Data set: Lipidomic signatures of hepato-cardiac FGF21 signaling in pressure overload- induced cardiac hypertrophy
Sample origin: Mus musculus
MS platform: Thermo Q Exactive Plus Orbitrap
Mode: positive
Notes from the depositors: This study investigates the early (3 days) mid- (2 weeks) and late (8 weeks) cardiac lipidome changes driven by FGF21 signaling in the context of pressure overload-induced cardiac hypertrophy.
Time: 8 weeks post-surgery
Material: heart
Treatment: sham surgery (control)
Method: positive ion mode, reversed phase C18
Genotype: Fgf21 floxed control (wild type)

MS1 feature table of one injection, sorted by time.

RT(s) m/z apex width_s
875 795.6299 2.9e8 5
875 812.6557 2.8e8 5
875 854.7033 1.0e8 5
875 241.2023 6.0e6 544
875 235.1919 6.0e6 45
875 290.2339 5.4e6 331
875 221.1762 5.1e6 165
875 264.2182 4.5e6 27
877 204.1578 1.3e7 359
877 252.2183 5.3e6 480
882 647.5047 3.9e6 16
891 599.5044 7.1e6 9
904 994.7863 3.5e6 20
911 235.1919 4.7e6 18
916 946.7839 7.7e6 13
924 870.7560 5.9e6 7
925 920.7714 2.0e7 7
925 946.7872 1.7e7 5
925 1018.8450 5.8e6 7
925 962.8187 5.4e6 7
925 235.1918 4.9e6 16
925 988.8339 4.9e6 18
925 264.2183 3.7e6 47
925 186.1240 3.2e6 100
933 922.7877 9.7e6 5
933 948.8004 7.7e6 11
933 264.2182 3.4e6 7
933 1046.8739 2.9e6 9
933 990.8476 2.8e6 9
933 704.5166 2.6e6 360
934 235.1918 4.1e6 7
936 846.7566 4.9e6 7
940 872.7719 4.7e7 5
940 235.1919 5.4e6 14
943 924.8007 3.9e6 25
943 572.4377 2.8e6 360
954 264.2183 4.0e6 27
956 900.8029 2.6e7 7
956 235.1919 5.1e6 61
968 264.2183 3.5e6 16
988 264.2182 3.2e6 29
1020 221.1762 4.0e6 7
1022 264.2183 3.2e6 21
1039 221.1762 4.1e6 39
1047 264.2182 3.3e6 12
1092 221.1762 4.2e6 30
1098 272.2220 2.9e6 369
1116 332.2809 3.5e6 274
1116 616.4641 2.8e6 358
1116 660.4903 2.7e6 358
1117 220.1699 4.5e6 319
1117 347.2919 3.7e6 283
1117 177.1467 2.9e6 359
1117 170.1178 2.8e6 364
1117 333.2762 2.6e6 249
1119 224.1759 2.6e7 357
1119 244.1908 6.1e6 361
1126 206.1542 4.3e6 354
1128 176.1437 2.2e7 359
1128 221.1762 4.7e6 23
1128 257.1861 3.5e6 350
1128 296.2220 2.9e6 325
1130 292.2495 4.0e7 279
1130 258.2064 9.3e6 449
1130 184.1527 4.4e6 366
1130 252.1231 3.9e6 363
1131 306.2652 1.4e7 331
1131 162.1279 1.1e7 361
1131 292.2133 9.7e6 363
1133 234.1855 4.7e6 361
1137 203.1546 8.7e7 361
1137 237.1600 2.5e7 361
1137 217.1702 2.4e7 313
1137 256.2020 2.3e7 324
1137 270.2176 1.3e7 359
1137 241.1911 1.2e7 362
1137 284.2333 1.0e7 313
1137 261.1962 9.2e6 272
1137 177.1235 6.3e6 9
1137 263.2119 5.1e6 352
1137 231.1858 4.1e6 272
1137 306.2177 4.0e6 249
1137 244.1658 4.0e6 19
1137 249.1963 3.3e6 362
1137 258.1814 3.0e6 132
1137 253.1548 2.9e6 353
1137 191.1398 2.6e6 16
1138 236.1759 8.6e7 252
1138 332.3313 2.6e7 16
1138 277.2024 1.8e7 238
1138 179.1181 1.5e7 353
1138 193.1338 1.3e7 256
1138 174.1280 1.1e7 359
1138 199.1808 1.0e7 315
1138 360.3626 9.6e6 19
1138 190.1342 7.1e6 13
1138 233.1651 6.7e6 241
1138 237.1961 6.0e6 355
1138 293.2223 5.7e6 76
1138 230.1501 5.7e6 10
